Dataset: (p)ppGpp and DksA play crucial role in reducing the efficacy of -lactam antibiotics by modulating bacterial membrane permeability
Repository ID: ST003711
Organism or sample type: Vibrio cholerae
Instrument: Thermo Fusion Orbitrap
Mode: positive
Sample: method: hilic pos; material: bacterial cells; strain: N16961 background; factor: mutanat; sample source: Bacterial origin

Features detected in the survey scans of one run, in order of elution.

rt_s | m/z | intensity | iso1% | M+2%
381 | 175.1077 | 6.0e4 | - | -
381 | 293.0980 | 5.0e4 | - | -
381 | 596.9787 | 4.7e4 | - | -
381 | 223.0826 | 4.3e4 | - | -
381 | 226.1550 | 4.3e4 | - | -
381 | 651.1153 | 3.2e4 | - | -
381 | 551.1954 | 3.1e4 | - | -
381 | 624.0952 | 2.8e4 | - | -
381 | 393.0906 | 2.4e4 | - | -
381 | 366.0796 | 2.3e4 | - | -
381 | 428.0368 | 2.2e4 | - | -
381 | 152.0567 | 1.8e4 | - | -
381 | 227.1390 | 1.5e4 | - | -
381 | 503.0564 | 1.4e4 | - | -
381 | 460.2516 | 1.3e4 | - | -
381 | 87.0554 | 1.3e4 | - | -
381 | 433.0508 | 1.2e4 | - | -
381 | 230.1135 | 1.2e4 | - | -
381 | 145.0496 | 9.0e3 | - | -
381 | 491.0565 | 8.9e3 | - | -
381 | 487.2190 | 8.1e3 | - | -
381 | 263.1602 | 7.7e3 | - | -
381 | 365.0624 | 6.5e3 | - | -
381 | 345.0871 | 5.8e3 | - | -
381 | 247.0479 | 5.2e3 | - | -
383 | 559.0227 | 5.8e4 | - | -
383 | 174.0873 | 4.4e4 | - | -
383 | 268.0850 | 4.0e4 | 17 | -
383 | 552.0049 | 3.0e4 | - | -
383 | 418.9518 | 2.8e4 | - | -
383 | 543.0488 | 1.8e4 | - | -
383 | 581.0048 | 1.7e4 | - | -
383 | 260.1969 | 1.7e4 | - | -
383 | 351.0588 | 1.6e4 | - | -
383 | 536.0311 | 1.5e4 | - | -
383 | 297.2173 | 1.3e4 | - | -
383 | 389.2395 | 1.1e4 | - | -
383 | 436.9237 | 9.6e3 | - | -
383 | 315.0797 | 8.3e3 | - | -
383 | 259.0215 | 8.3e3 | - | -
383 | 360.9782 | 8.0e3 | - | -
383 | 395.0712 | 6.6e3 | - | -
383 | 218.9843 | 5.3e3 | - | -
385 | 238.0451 | 6.1e4 | - | -
385 | 291.9749 | 5.6e4 | - | -
385 | 168.0768 | 4.4e4 | - | -
385 | 110.0714 | 4.0e4 | - | -
385 | 320.9749 | 3.0e4 | - | -
385 | 375.2350 | 2.6e4 | - | -
385 | 276.0010 | 2.0e4 | - | -
385 | 108.0557 | 2.0e4 | - | -
385 | 343.1232 | 1.9e4 | - | -
385 | 389.9519 | 1.8e4 | - | -
385 | 802.4670 | 1.7e4 | - | -
385 | 487.9288 | 1.6e4 | - | -
385 | 623.8618 | 1.6e4 | - | -
385 | 533.2568 | 1.5e4 | - | -
385 | 671.8519 | 1.3e4 | - | -
385 | 291.0476 | 1.2e4 | - | -
385 | 248.0319 | 1.2e4 | - | -
385 | 377.2076 | 1.1e4 | - | -
385 | 214.0589 | 1.0e4 | - | -
385 | 471.9550 | 1.0e4 | - | -
385 | 373.9779 | 8.9e3 | - | -
385 | 276.0480 | 8.3e3 | - | -
385 | 115.0867 | 7.2e3 | - | -
385 | 323.2987 | 6.8e3 | - | -
385 | 532.9028 | 6.5e3 | - | -
385 | 116.0529 | 5.7e3 | - | -
386 | 111.0554 | 6.5e4 | - | -
386 | 291.1299 | 3.2e4 | - | -
386 | 260.0530 | 2.7e4 | - | -
386 | 375.2240 | 2.4e4 | - | -
386 | 484.2016 | 2.3e4 | - | -
386 | 570.8586 | 1.8e4 | - | -
386 | 668.8357 | 1.6e4 | - | -
386 | 427.9077 | 1.1e4 | - | -
386 | 347.2290 | 8.5e3 | - | -
386 | 136.1050 | 7.9e3 | - | -
386 | 274.1875 | 7.8e3 | - | -
386 | 237.9788 | 6.3e3 | - | -
386 | 351.3300 | 4.5e3 | - | -
388 | 429.1384 | 6.6e4 | - | -
388 | 266.1057 | 5.1e4 | - | -
388 | 246.1271 | 3.3e4 | - | -
388 | 506.7827 | 2.8e4 | - | -
388 | 230.1863 | 2.6e4 | - | -
388 | 472.8816 | 2.5e4 | - | -
388 | 441.1109 | 2.2e4 | - | -
388 | 155.1292 | 2.2e4 | - | -
388 | 358.9800 | 2.0e4 | - | -
388 | 456.9077 | 1.9e4 | - | -
388 | 272.8729 | 1.8e4 | - | -
388 | 490.8087 | 1.6e4 | - | -
388 | 554.8847 | 1.4e4 | - | -
388 | 413.1644 | 1.4e4 | - | -
388 | 636.1082 | 1.1e4 | - | -
388 | 417.1981 | 1.1e4 | - | -
388 | 690.8171 | 1.0e4 | - | -
388 | 608.8144 | 1.0e4 | - | -
